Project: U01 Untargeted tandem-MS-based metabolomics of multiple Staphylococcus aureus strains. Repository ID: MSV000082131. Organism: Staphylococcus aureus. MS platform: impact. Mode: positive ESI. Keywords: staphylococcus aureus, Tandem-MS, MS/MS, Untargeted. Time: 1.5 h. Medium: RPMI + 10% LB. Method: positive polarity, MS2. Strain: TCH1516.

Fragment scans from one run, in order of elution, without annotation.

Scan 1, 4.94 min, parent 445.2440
(120.0799,92)
(127.0862,126)
(136.0758,999)
(137.0779,58)
(155.0809,309)
(183.1487,82)
(217.1330,577)
(218.1362,56)
(229.1547,755)
(230.1583,105)
(235.1437,320)
(236.1465,64)
(245.1279,431)
(246.1311,85)
(252.1314,49)
(263.1396,99)
(286.1751,191)
(302.1485,83)
(383.2272,200)
(384.2308,82)
(399.2015,161)
(400.2016,60)

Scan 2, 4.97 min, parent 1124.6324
(342.1820,72)
(344.1819,93)
(454.2296,43)
(455.2672,103)
(456.2682,32)
(472.2404,95)
(472.2922,29)
(555.3321,36)
(583.3240,361)
(584.3281,116)
(585.3282,40)
(653.4033,82)
(654.4026,34)
(682.3943,50)
(781.4611,522)
(782.4642,227)
(783.4658,60)
(827.4310,32)
(926.4987,999)
(927.5015,479)
(928.5057,142)
(1124.6344,921)

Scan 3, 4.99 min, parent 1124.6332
(342.1804,84)
(344.1816,102)
(454.2278,47)
(455.2650,115)
(456.2685,30)
(472.2391,107)
(472.2880,41)
(555.3312,31)
(583.3243,397)
(584.3270,132)
(585.3318,37)
(653.4036,94)
(654.4045,39)
(682.3936,45)
(781.4592,525)
(782.4622,244)
(783.4636,59)
(827.4302,37)
(926.4968,999)
(927.5004,517)
(928.5025,145)
(1124.6327,905)

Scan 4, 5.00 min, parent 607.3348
(133.0631,127)
(136.0747,127)
(155.0804,248)
(183.1471,129)
(185.1638,228)
(211.1439,77)
(213.0854,165)
(213.1596,238)
(217.1316,266)
(218.1358,99)
(229.1495,102)
(230.1140,999)
(231.1200,123)
(240.1712,114)
(245.1263,148)
(252.1336,87)
(261.1230,135)
(337.2222,190)
(365.2188,174)
(399.2030,128)
(581.3539,83)
(594.3335,78)

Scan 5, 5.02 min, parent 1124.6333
(342.1800,124)
(344.1808,107)
(454.2283,44)
(455.2636,125)
(456.2666,44)
(472.2386,97)
(472.2888,48)
(555.3283,42)
(583.3227,406)
(584.3268,139)
(585.3281,47)
(653.4026,83)
(654.4049,35)
(682.3940,45)
(781.4623,536)
(782.4654,251)
(783.4685,61)
(827.4308,54)
(926.4993,999)
(927.5019,504)
(928.5071,160)
(1124.6320,825)

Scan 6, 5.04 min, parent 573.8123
(171.1487,603)
(172.1489,102)
(195.1113,106)
(199.1067,260)
(199.1400,278)
(209.0919,113)
(217.1336,443)
(227.1008,403)
(229.1180,148)
(245.1277,379)
(246.1301,111)
(342.1813,320)
(344.1781,447)
(426.2215,190)
(427.2669,205)
(455.2634,425)
(472.2892,134)
(473.2947,100)
(474.7439,999)
(475.2447,494)
(475.7422,284)
(486.2689,185)

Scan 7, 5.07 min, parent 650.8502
(133.0614,66)
(155.0805,155)
(173.1281,277)
(183.1483,165)
(201.1224,381)
(213.0869,108)
(217.1324,92)
(230.1137,999)
(231.1135,85)
(235.1459,62)
(245.1262,84)
(252.1335,95)
(300.1920,154)
(337.2239,353)
(338.2265,50)
(365.2186,225)
(366.2227,67)
(399.2053,50)
(581.3495,54)
(594.3239,114)
(609.3416,97)
(610.3400,59)

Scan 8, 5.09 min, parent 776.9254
(183.1488,75)
(197.1249,60)
(230.1148,192)
(244.1276,71)
(245.1124,999)
(296.1962,237)
(298.1798,80)
(331.1601,93)
(342.1764,85)
(355.1590,84)
(356.1404,84)
(358.2045,74)
(455.2677,91)
(472.2915,70)
(496.3143,95)
(583.3300,140)
(584.3207,68)
(608.3403,66)
(626.3448,85)
(708.4039,64)
(725.4149,158)
(726.4183,69)

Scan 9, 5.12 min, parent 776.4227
(169.1325,71)
(197.1270,112)
(230.1138,228)
(231.1146,78)
(245.1128,999)
(246.1157,165)
(296.1956,148)
(298.1755,62)
(331.1648,170)
(342.1864,114)
(356.1415,61)
(395.2616,72)
(397.2440,75)
(455.2678,107)
(456.2710,71)
(472.2901,70)
(486.2648,77)
(583.3213,347)
(584.3207,164)
(626.3489,87)
(707.4110,124)
(725.4178,186)

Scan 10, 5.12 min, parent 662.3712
(86.0975,71)
(195.1121,65)
(197.1277,72)
(217.1331,69)
(230.1173,109)
(242.1513,75)
(245.1118,999)
(246.1145,92)
(296.2019,61)
(297.1909,69)
(298.1772,216)
(342.1858,261)
(397.2086,64)
(397.2428,201)
(427.2690,62)
(455.2666,102)
(472.3000,65)
(496.3077,216)
(583.3241,280)
(584.3221,121)
(593.3707,61)
(602.0208,66)

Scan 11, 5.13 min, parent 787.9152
(116.0688,76)
(119.0807,103)
(120.0817,71)
(169.1314,69)
(178.0513,81)
(229.1540,175)
(230.1146,508)
(245.1125,999)
(246.1197,116)
(266.1141,73)
(296.1968,228)
(331.1650,144)
(355.1615,116)
(555.3276,95)
(573.2621,75)
(583.3259,71)
(622.0244,105)
(644.0128,99)
(707.4045,86)
(725.4210,139)
(726.4131,69)
(778.9108,105)

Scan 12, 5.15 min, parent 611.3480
(101.0712,79)
(148.0589,67)
(169.1327,150)
(181.0969,55)
(197.1281,327)
(208.1089,58)
(217.1333,64)
(245.1120,999)
(246.1122,93)
(296.1961,287)
(297.1961,42)
(342.1833,182)
(358.2174,51)
(393.2480,45)
(395.2654,64)
(427.2708,89)
(455.2644,162)
(472.2945,76)
(492.3186,123)
(555.3333,50)
(583.3237,160)
(584.3260,63)

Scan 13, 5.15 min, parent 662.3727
(101.0683,67)
(169.1321,59)
(197.1282,101)
(199.1092,48)
(209.0907,44)
(245.1133,999)
(246.1176,102)
(280.1676,56)
(296.1953,75)
(298.1773,106)
(342.1862,151)
(355.1646,73)
(397.2448,218)
(398.2513,48)
(427.2674,58)
(455.2611,100)
(456.2618,55)
(478.3012,45)
(496.3128,189)
(583.3256,181)
(584.3293,64)
(593.3665,42)

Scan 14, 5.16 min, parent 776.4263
(148.0591,107)
(181.0967,89)
(197.1256,79)
(230.1144,174)
(245.1134,999)
(246.1132,102)
(296.1988,158)
(298.1713,86)
(326.2077,86)
(331.1635,113)
(342.1833,201)
(355.1574,86)
(395.2662,107)
(427.2690,101)
(428.2106,78)
(455.2614,99)
(527.2833,110)
(583.3195,538)
(584.3228,168)
(707.4023,83)
(725.4138,152)
(726.3979,88)

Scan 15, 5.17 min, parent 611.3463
(120.0805,105)
(148.0609,103)
(167.1186,126)
(169.1365,188)
(181.0985,110)
(183.1507,105)
(197.1276,341)
(201.1238,138)
(212.1020,132)
(217.1336,164)
(230.1121,83)
(243.1369,95)
(245.1143,999)
(296.1958,357)
(314.1825,108)
(342.1835,249)
(393.2483,133)
(396.2622,79)
(455.2599,95)
(472.2898,78)
(583.3225,248)
(584.3213,94)

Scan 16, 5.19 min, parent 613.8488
(116.0726,114)
(120.0809,159)
(169.1329,194)
(173.1257,102)
(197.1297,484)
(201.1212,251)
(209.0889,100)
(229.1085,110)
(245.1130,999)
(296.2013,170)
(297.1904,98)
(342.1777,206)
(348.2025,113)
(385.2201,124)
(395.2643,123)
(396.2707,109)
(455.2643,156)
(472.2958,139)
(492.3168,121)
(583.3190,154)
(584.3191,249)
(610.3856,115)

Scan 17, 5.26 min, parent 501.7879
(120.0801,93)
(127.0806,68)
(136.0744,459)
(155.0783,286)
(183.1519,107)
(185.1641,259)
(213.1559,117)
(217.1325,308)
(229.1555,999)
(230.1581,134)
(233.1242,77)
(243.1342,66)
(245.1263,396)
(246.1271,102)
(261.1230,164)
(273.1330,67)
(286.1845,108)
(383.2268,237)
(384.2306,82)
(461.2939,96)
(473.2829,99)
(481.2272,72)

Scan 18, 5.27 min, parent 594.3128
(120.0858,127)
(195.1135,106)
(198.1119,155)
(209.0894,103)
(213.1615,112)
(217.1375,136)
(229.1514,185)
(244.1286,293)
(245.1124,999)
(246.1194,124)
(261.1551,99)
(289.1624,113)
(342.1798,545)
(343.1839,169)
(441.2505,118)
(455.2575,247)
(456.2797,126)
(472.2885,154)
(554.3348,125)
(555.3491,136)
(583.3323,243)
(584.3235,111)

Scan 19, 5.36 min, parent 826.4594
(197.1275,229)
(199.1088,386)
(227.1030,345)
(229.1163,188)
(230.1133,213)
(296.1996,289)
(298.1755,106)
(331.1630,238)
(342.1883,104)
(344.1803,999)
(345.1881,210)
(395.2635,143)
(397.2418,169)
(496.3079,113)
(527.2809,134)
(555.3315,127)
(583.3270,538)
(584.3289,213)
(707.4062,238)
(708.3957,150)
(725.4150,450)
(726.4199,131)

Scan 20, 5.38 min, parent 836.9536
(197.1263,150)
(199.1073,259)
(227.1029,211)
(230.1105,589)
(296.1992,268)
(331.1596,156)
(342.1794,210)
(344.1826,999)
(345.1869,176)
(395.2626,181)
(397.2418,115)
(455.2599,110)
(527.2891,162)
(583.3320,141)
(644.0160,114)
(683.4082,102)
(707.4015,184)
(725.4246,226)
(726.4095,119)
(727.4390,103)
(821.4194,107)
(827.9547,110)

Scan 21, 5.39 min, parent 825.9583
(169.1316,125)
(197.1274,255)
(199.1061,378)
(227.1024,546)
(229.1198,163)
(230.1140,292)
(247.1302,131)
(296.1926,282)
(331.1598,254)
(344.1819,999)
(345.1856,211)
(395.2650,143)
(455.2657,203)
(472.2892,152)
(496.3107,126)
(583.3247,678)
(584.3280,146)
(608.3468,123)
(707.4114,217)
(708.4029,127)
(725.4204,528)
(726.4228,246)

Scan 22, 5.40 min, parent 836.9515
(195.1132,128)
(199.1083,203)
(202.1223,108)
(227.0986,297)
(229.1199,141)
(230.1139,553)
(244.1261,106)
(296.1980,225)
(331.1631,268)
(344.1821,999)
(397.2440,131)
(427.2645,120)
(486.2681,106)
(583.3189,193)
(584.3317,112)
(671.8852,109)
(707.3972,129)
(725.4145,203)
(725.4429,234)
(726.4352,105)
(821.4246,134)
(827.9434,124)

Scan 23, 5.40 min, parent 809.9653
(167.1186,71)
(197.1272,61)
(200.1375,89)
(213.0858,68)
(215.1429,86)
(228.1361,81)
(230.1169,53)
(263.1413,463)
(264.1427,64)
(284.1230,51)
(298.1695,48)
(313.2170,49)
(360.1324,51)
(360.1914,999)
(361.1961,269)
(537.2990,98)
(537.3446,54)
(541.3059,53)
(628.5510,51)
(638.3432,74)
(639.3698,55)
(644.0018,48)

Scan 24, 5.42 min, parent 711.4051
(120.0808,80)
(197.1270,99)
(199.1061,387)
(227.1009,440)
(229.1171,245)
(242.1517,113)
(247.1314,117)
(296.1974,84)
(298.1756,212)
(326.1714,76)
(342.1795,178)
(343.1819,79)
(344.1811,999)
(345.1847,168)
(369.2517,76)
(397.2463,195)
(398.2485,99)
(455.2670,118)
(496.3134,226)
(583.3246,398)
(584.3250,149)
(622.0286,88)

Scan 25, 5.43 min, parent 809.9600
(86.0979,40)
(111.0558,38)
(167.1131,41)
(169.1360,80)
(181.0950,43)
(197.1267,64)
(200.1340,74)
(215.1368,77)
(228.1395,45)
(229.1499,67)
(263.1374,450)
(264.1464,118)
(326.1971,65)
(360.1909,999)
(361.1920,269)
(362.1994,39)
(391.2221,42)
(399.6945,37)
(409.2423,62)
(638.3458,41)
(639.3697,41)
(746.4648,50)

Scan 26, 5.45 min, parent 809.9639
(86.0976,72)
(126.0534,65)
(167.1155,64)
(200.1336,93)
(263.1394,310)
(264.1445,118)
(298.1675,74)
(308.1840,72)
(325.1823,61)
(341.1828,52)
(360.1922,999)
(361.1919,260)
(409.2482,54)
(537.2921,113)
(583.3290,64)
(638.3414,78)
(638.3892,75)
(639.3530,53)
(709.8138,70)
(735.7726,51)
(747.7897,56)
(764.4257,50)

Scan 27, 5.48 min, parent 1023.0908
(126.0525,64)
(167.0816,68)
(226.1218,129)
(243.1120,75)
(256.9449,62)
(263.1370,332)
(264.1521,74)
(333.0233,61)
(357.1861,101)
(360.1916,999)
(361.1973,441)
(362.1989,101)
(453.2556,247)
(479.9089,71)
(522.2863,67)
(565.3292,65)
(570.2836,66)
(635.3359,74)
(637.3442,62)
(639.3716,77)
(653.3642,202)
(654.3406,76)

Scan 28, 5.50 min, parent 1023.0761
(263.1391,146)
(264.1380,39)
(284.1355,28)
(296.2050,35)
(340.1685,55)
(360.1926,999)
(361.1965,118)
(403.2319,32)
(453.2454,33)
(459.2518,36)
(537.3057,26)
(540.2747,66)
(635.3494,26)
(638.3503,28)
(653.3558,98)
(688.3776,33)
(723.5073,28)
(750.4298,27)
(808.4684,34)
(933.5574,36)
(1000.5159,30)
(1008.9026,27)

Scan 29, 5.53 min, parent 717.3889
(120.0815,121)
(148.0565,89)
(169.1330,470)
(195.1132,107)
(197.1272,153)
(245.1118,999)
(246.1205,161)
(310.1388,240)
(311.1382,87)
(342.1808,211)
(381.2122,503)
(382.2168,105)
(409.2065,662)
(410.2137,175)
(455.2780,99)
(486.2746,89)
(508.2772,530)
(509.2773,179)
(555.3165,85)
(583.3219,408)
(584.3256,292)
(607.3442,130)

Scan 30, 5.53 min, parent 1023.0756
(80.9448,36)
(169.1342,43)
(203.0982,42)
(226.1223,43)
(263.1400,153)
(264.1418,33)
(271.1382,31)
(340.1635,82)
(360.1916,999)
(361.1600,43)
(361.1949,242)
(453.2435,65)
(459.2566,35)
(540.2753,72)
(635.3641,79)
(638.3501,44)
(653.3575,133)
(654.3563,36)
(834.4719,36)
(863.3099,36)
(876.0906,31)
(933.5486,46)

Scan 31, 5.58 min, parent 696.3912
(120.0818,125)
(126.0901,78)
(141.1039,71)
(167.1167,79)
(183.1098,81)
(195.1112,79)
(200.1388,420)
(201.1368,86)
(217.1317,124)
(245.1139,999)
(246.1142,109)
(296.1962,70)
(342.1823,254)
(409.2431,110)
(427.2701,131)
(455.2653,214)
(456.2649,77)
(472.2911,151)
(583.3242,279)
(584.3221,100)
(638.3454,143)
(639.3456,79)

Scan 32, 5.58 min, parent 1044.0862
(209.0907,39)
(245.1140,999)
(246.1172,128)
(342.1814,103)
(343.1859,49)
(355.1643,93)
(373.1682,63)
(455.2719,55)
(456.2677,62)
(583.3246,346)
(584.3259,162)
(638.3547,97)
(639.3593,48)
(683.4018,42)
(827.4321,539)
(828.4319,184)
(829.4250,38)
(865.4922,61)
(866.4836,36)
(926.4958,55)
(1032.6104,85)
(1033.5975,58)

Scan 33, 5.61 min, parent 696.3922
(155.1169,76)
(167.1190,69)
(183.1122,75)
(195.1126,94)
(197.1285,95)
(200.1392,589)
(217.1327,92)
(228.1321,112)
(245.1130,999)
(246.1234,111)
(342.1818,171)
(355.1561,66)
(358.2155,95)
(409.2455,86)
(455.2672,205)
(472.2909,113)
(486.2701,112)
(555.3312,89)
(583.3215,463)
(584.3209,158)
(638.3537,111)
(639.3579,72)

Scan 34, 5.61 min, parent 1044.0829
(148.0580,43)
(209.0890,57)
(228.1334,42)
(245.1125,999)
(246.1151,124)
(342.1792,92)
(355.1643,74)
(356.1538,47)
(373.1678,76)
(455.2633,115)
(472.2864,73)
(583.3229,385)
(584.3250,127)
(638.3469,84)
(827.4273,404)
(828.4384,251)
(829.4362,116)
(865.4724,71)
(866.4824,63)
(926.5083,49)
(1032.6062,111)
(1033.6169,68)

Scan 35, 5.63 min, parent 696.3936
(120.0800,81)
(141.1037,94)
(169.1317,75)
(183.1142,78)
(183.1496,117)
(197.1261,97)
(200.1388,668)
(201.1473,80)
(228.1332,146)
(245.1134,999)
(246.1188,145)
(342.1781,181)
(343.1855,128)
(355.1610,117)
(409.2489,130)
(427.2742,172)
(455.2609,213)
(472.2881,93)
(583.3207,396)
(584.3213,134)
(622.0357,92)
(638.3552,123)

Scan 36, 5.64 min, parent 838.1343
(197.1283,111)
(226.1181,82)
(245.1129,999)
(246.1147,115)
(296.1984,60)
(340.1610,160)
(355.1638,58)
(427.2668,94)
(453.2414,134)
(454.2465,84)
(455.2618,107)
(522.2666,69)
(537.2996,68)
(545.8035,73)
(583.3199,368)
(584.3255,165)
(638.3482,98)
(653.3667,254)
(654.3640,62)
(821.4163,69)
(827.4192,124)
(828.4266,70)

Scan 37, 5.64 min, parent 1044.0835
(197.1279,43)
(245.1130,999)
(246.1140,113)
(308.1979,76)
(342.1869,95)
(356.1542,47)
(373.1698,92)
(455.2658,99)
(456.2774,49)
(472.2927,44)
(583.2744,45)
(583.3314,327)
(584.3357,126)
(638.3540,77)
(682.3955,67)
(827.4249,441)
(828.4330,146)
(829.4394,61)
(865.4702,55)
(1032.5995,60)
(1032.6338,72)
(1033.6080,61)

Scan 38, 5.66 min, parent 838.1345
(197.1263,65)
(226.1168,117)
(245.1133,999)
(246.1157,111)
(296.1939,97)
(340.1608,185)
(342.1841,120)
(355.1603,62)
(425.2523,86)
(453.2423,159)
(454.2487,70)
(455.2653,147)
(456.2666,54)
(472.2858,69)
(486.2668,59)
(583.3220,340)
(584.3239,126)
(638.3513,108)
(653.3589,230)
(654.3582,73)
(821.4113,85)
(827.4285,149)

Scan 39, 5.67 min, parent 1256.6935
(148.0586,85)
(245.1135,805)
(246.1160,116)
(355.1654,100)
(373.1719,165)
(453.2386,152)
(455.2649,183)
(472.3008,81)
(522.2689,82)
(583.3232,515)
(584.3271,125)
(635.3583,141)
(638.3438,73)
(653.3626,501)
(654.3688,222)
(827.4294,999)
(828.4372,541)
(829.4255,152)
(926.4974,162)
(933.5452,71)
(1032.6141,126)
(1033.6079,80)

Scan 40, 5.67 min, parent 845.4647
(148.0596,90)
(197.1322,64)
(226.1186,200)
(245.1129,999)
(246.1138,251)
(340.1567,159)
(342.1877,84)
(355.1595,96)
(425.2412,72)
(453.2488,134)
(455.2643,91)
(472.2866,87)
(537.3030,97)
(555.3297,73)
(583.3266,229)
(584.3246,130)
(635.3450,66)
(638.3545,84)
(653.3549,103)
(827.4164,86)
(834.4797,63)
(843.4007,418)

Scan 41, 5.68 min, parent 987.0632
(98.0597,71)
(135.0083,92)
(195.1151,63)
(245.1126,999)
(246.1199,93)
(342.1868,93)
(365.2112,58)
(427.2730,83)
(455.2643,111)
(472.3072,75)
(555.3342,125)
(583.3279,208)
(584.3269,83)
(622.2708,72)
(646.3519,58)
(751.4404,61)
(827.4326,139)
(828.4434,174)
(829.4371,67)
(883.3654,58)
(984.4913,100)
(985.5110,117)

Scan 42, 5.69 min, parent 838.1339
(195.1142,70)
(226.1180,137)
(245.1134,999)
(246.1160,112)
(340.1601,199)
(342.1815,137)
(425.2509,82)
(427.2685,105)
(453.2459,198)
(455.2667,150)
(456.2686,72)
(472.2907,94)
(537.3067,62)
(583.3242,358)
(584.3273,112)
(620.3369,63)
(638.3547,78)
(653.3599,185)
(654.3654,86)
(821.4264,89)
(827.4255,141)
(828.4369,105)

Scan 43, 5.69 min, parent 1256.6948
(245.1129,999)
(342.1833,134)
(355.1678,107)
(373.1690,141)
(453.2459,121)
(455.2638,180)
(472.2909,120)
(540.2828,77)
(583.3268,521)
(584.3226,102)
(635.3565,125)
(636.3535,111)
(638.3480,114)
(653.3586,417)
(654.3741,217)
(682.3781,102)
(827.4291,772)
(828.4330,464)
(829.4419,204)
(926.4899,116)
(1032.6123,136)
(1189.6625,80)

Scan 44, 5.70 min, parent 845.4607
(226.1154,117)
(229.1537,82)
(245.1135,999)
(246.1185,132)
(296.2017,136)
(340.1648,115)
(344.1852,73)
(355.1622,72)
(453.2500,180)
(455.2683,110)
(545.7958,80)
(583.3215,266)
(584.3245,116)
(607.3509,79)
(637.3503,101)
(638.3537,197)
(653.3614,198)
(655.3730,79)
(827.4365,132)
(828.4297,83)
(834.4663,76)
(843.4038,453)

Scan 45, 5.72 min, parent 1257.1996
(148.0568,91)
(245.1124,751)
(246.1166,138)
(355.1598,158)
(453.2472,177)
(455.2597,172)
(472.2900,100)
(486.2623,99)
(583.3230,556)
(584.3202,171)
(635.3496,178)
(636.3373,112)
(653.3649,421)
(654.3566,121)
(682.3990,137)
(827.4331,999)
(828.4343,452)
(829.4395,157)
(926.4984,163)
(927.5135,72)
(933.5425,108)
(1032.6135,82)

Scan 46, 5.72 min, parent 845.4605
(115.0873,102)
(226.1154,132)
(228.1255,83)
(243.1421,84)
(245.1125,999)
(284.0851,90)
(340.1605,312)
(342.1806,143)
(386.0490,86)
(453.2425,203)
(455.2711,166)
(491.3081,99)
(554.4220,85)
(555.3340,174)
(583.3245,226)
(635.3501,103)
(637.3508,104)
(638.3665,110)
(653.3578,237)
(818.3648,102)
(827.4304,175)
(843.4096,261)

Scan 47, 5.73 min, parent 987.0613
(227.1018,133)
(245.1134,999)
(262.1264,81)
(342.1809,83)
(409.2440,92)
(455.2759,79)
(456.2709,116)
(577.2816,95)
(583.3261,265)
(584.3045,83)
(584.3424,75)
(638.3467,95)
(644.0010,118)
(786.3369,78)
(817.6998,75)
(827.4337,189)
(828.4374,153)
(837.3924,73)
(957.4980,132)
(966.4788,73)
(984.4822,418)
(985.4817,144)

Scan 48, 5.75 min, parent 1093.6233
(199.1085,64)
(227.1040,229)
(229.1193,56)
(245.1158,59)
(247.1251,58)
(342.1870,64)
(344.1818,999)
(345.1904,193)
(454.2365,67)
(455.2841,107)
(472.2419,91)
(472.2802,67)
(486.2752,58)
(583.3210,286)
(584.3251,93)
(585.3316,103)
(865.4834,94)
(926.4951,382)
(927.5040,238)
(1026.5717,71)
(1032.6101,63)
(1033.6078,57)

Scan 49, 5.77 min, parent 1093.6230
(199.1081,59)
(227.1029,227)
(229.1207,42)
(247.1322,50)
(342.1838,45)
(344.1813,999)
(345.1832,180)
(346.1884,48)
(454.2324,47)
(472.2460,64)
(583.3250,236)
(584.3259,117)
(638.3549,41)
(682.3998,43)
(865.4786,63)
(926.4968,460)
(927.4988,257)
(928.5135,62)
(933.5431,48)
(1026.5580,52)
(1032.6180,60)
(1033.6205,53)

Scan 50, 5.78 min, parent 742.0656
(141.1041,97)
(156.0853,99)
(183.1145,185)
(183.1458,175)
(199.1133,131)
(200.1405,999)
(201.1382,237)
(211.1424,100)
(228.1373,182)
(245.1096,101)
(284.1734,103)
(310.6696,121)
(342.1818,103)
(451.2357,98)
(458.2640,93)
(474.7375,101)
(638.3364,98)
(666.0151,373)
(666.3532,449)
(666.6853,190)
(667.0266,96)
(685.3951,93)

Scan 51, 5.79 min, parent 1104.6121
(200.1370,115)
(227.1018,174)
(228.1330,74)
(229.1171,82)
(308.1928,72)
(344.1811,999)
(345.1834,185)
(472.2401,77)
(583.3301,158)
(584.3314,68)
(638.3544,57)
(818.9503,68)
(866.4757,54)
(926.4902,355)
(927.4948,229)
(928.5034,102)
(948.4700,97)
(990.5341,259)
(991.0400,309)
(991.5526,121)
(1033.6099,63)
(1104.6116,268)

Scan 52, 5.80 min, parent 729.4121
(120.0798,171)
(155.1178,183)
(195.1133,246)
(197.1297,161)
(199.1075,303)
(200.1382,959)
(217.1333,239)
(227.1032,407)
(228.1330,306)
(229.1162,201)
(245.1286,243)
(342.1810,372)
(343.1872,170)
(344.1833,999)
(345.1815,153)
(455.2669,466)
(486.2716,182)
(583.3242,823)
(584.3306,338)
(620.3484,170)
(638.3512,318)
(639.3527,140)

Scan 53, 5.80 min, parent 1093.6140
(199.1081,83)
(227.1020,270)
(229.1176,59)
(247.1275,71)
(308.1956,45)
(342.1827,50)
(344.1815,999)
(345.1851,196)
(454.2280,75)
(455.2617,89)
(472.2430,117)
(555.3289,43)
(583.3242,264)
(584.3310,111)
(585.3201,54)
(638.3428,62)
(865.4725,58)
(866.4898,43)
(926.4996,478)
(927.5012,303)
(928.5112,105)
(1032.6130,101)

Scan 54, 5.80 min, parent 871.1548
(197.1275,88)
(199.1059,144)
(226.1185,143)
(227.1019,431)
(229.1171,102)
(247.1280,98)
(340.1609,170)
(342.1828,132)
(344.1805,999)
(345.1841,225)
(453.2447,254)
(454.2438,80)
(455.2639,218)
(472.2895,113)
(555.3255,105)
(583.3259,607)
(584.3235,222)
(635.3528,131)
(638.3488,144)
(653.3627,283)
(654.3650,146)
(834.4717,88)

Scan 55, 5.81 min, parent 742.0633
(126.0543,180)
(141.0985,98)
(155.1190,164)
(183.1507,192)
(200.1402,999)
(201.1447,104)
(211.1451,135)
(227.1049,107)
(228.1338,128)
(294.1759,115)
(308.1944,200)
(344.1783,165)
(504.5849,91)
(508.8030,96)
(541.2823,94)
(583.3307,159)
(661.3770,101)
(666.0286,324)
(666.3533,336)
(666.6919,399)
(667.0176,146)
(667.6995,103)

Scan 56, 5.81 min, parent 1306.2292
(227.1011,97)
(247.1308,70)
(340.1595,90)
(342.1794,70)
(344.1814,999)
(345.1858,224)
(453.2411,144)
(454.2328,92)
(455.2599,74)
(472.2385,115)
(583.3249,362)
(584.3278,138)
(635.3482,147)
(636.3398,79)
(638.3530,80)
(653.3610,478)
(654.3665,161)
(926.4984,795)
(927.4979,511)
(928.5025,165)
(1025.5699,137)
(1032.6052,115)

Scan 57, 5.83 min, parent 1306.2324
(227.1014,112)
(229.1198,70)
(340.1619,78)
(344.1813,999)
(345.1849,201)
(453.2422,103)
(454.2311,93)
(455.2665,104)
(472.2381,158)
(540.2794,67)
(583.3254,318)
(584.3253,147)
(635.3505,79)
(636.3463,81)
(653.3622,340)
(654.3675,133)
(926.5007,771)
(927.5021,498)
(928.5078,155)
(1025.5771,80)
(1032.6119,81)
(1033.6152,62)

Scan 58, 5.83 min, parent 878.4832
(169.1301,107)
(173.1273,140)
(197.1253,110)
(199.1097,195)
(226.1194,122)
(227.1006,336)
(229.1162,238)
(296.1962,145)
(340.1610,338)
(344.1810,999)
(345.1860,141)
(409.2409,100)
(425.2514,134)
(453.2413,338)
(455.2607,113)
(456.2687,112)
(583.3204,493)
(584.3279,188)
(635.3489,145)
(638.3494,256)
(653.3593,316)
(654.3623,124)

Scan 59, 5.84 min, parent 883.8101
(173.1279,321)
(198.1246,179)
(199.1076,208)
(226.1169,693)
(227.1033,483)
(340.1606,879)
(341.1615,182)
(342.1827,178)
(344.1807,999)
(345.1855,396)
(425.2556,414)
(453.2446,627)
(454.2444,220)
(474.7435,221)
(522.2794,165)
(583.3262,343)
(638.3491,202)
(653.3636,275)
(816.7711,433)
(817.0932,455)
(817.4328,375)
(817.7679,268)

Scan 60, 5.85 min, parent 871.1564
(199.1063,301)
(226.1186,165)
(227.1009,350)
(229.1195,160)
(296.1984,92)
(340.1632,193)
(342.1803,222)
(344.1803,999)
(345.1833,171)
(425.2512,111)
(453.2458,286)
(454.2397,89)
(455.2648,216)
(472.2912,99)
(537.3057,102)
(540.2716,88)
(583.3232,490)
(584.3271,182)
(636.3463,100)
(638.3474,171)
(653.3613,310)
(654.3629,133)

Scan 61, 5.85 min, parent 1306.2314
(227.1018,193)
(247.1264,62)
(344.1816,999)
(345.1813,195)
(453.2408,107)
(454.2278,103)
(472.2351,254)
(472.2944,61)
(583.3238,442)
(584.3394,126)
(585.3239,62)
(635.3568,118)
(636.3391,104)
(638.3510,86)
(653.3592,391)
(654.3569,127)
(926.4973,978)
(927.4956,519)
(928.5121,120)
(1025.5629,114)
(1032.5918,136)
(1033.6248,89)

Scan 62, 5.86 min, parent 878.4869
(173.1281,167)
(195.1209,132)
(197.1264,148)
(226.1128,146)
(227.1056,427)
(229.1223,131)
(296.1922,144)
(340.1605,330)
(342.1846,181)
(344.1820,999)
(345.1866,178)
(425.2463,177)
(453.2472,534)
(455.2639,228)
(456.2737,148)
(472.2879,171)
(583.3260,593)
(584.3299,227)
(620.3342,140)
(638.3601,210)
(653.3643,556)
(654.3652,196)

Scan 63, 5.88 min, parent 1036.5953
(199.1070,96)
(212.1421,61)
(227.1025,289)
(245.1170,95)
(247.1269,137)
(314.1847,115)
(342.1836,130)
(344.1806,999)
(345.1869,233)
(346.1864,87)
(367.2711,60)
(427.2666,80)
(454.2284,92)
(455.2653,90)
(583.2650,63)
(583.3312,278)
(702.8676,88)
(751.4554,86)
(926.4935,380)
(927.4998,174)
(1025.5750,61)
(1033.6101,59)
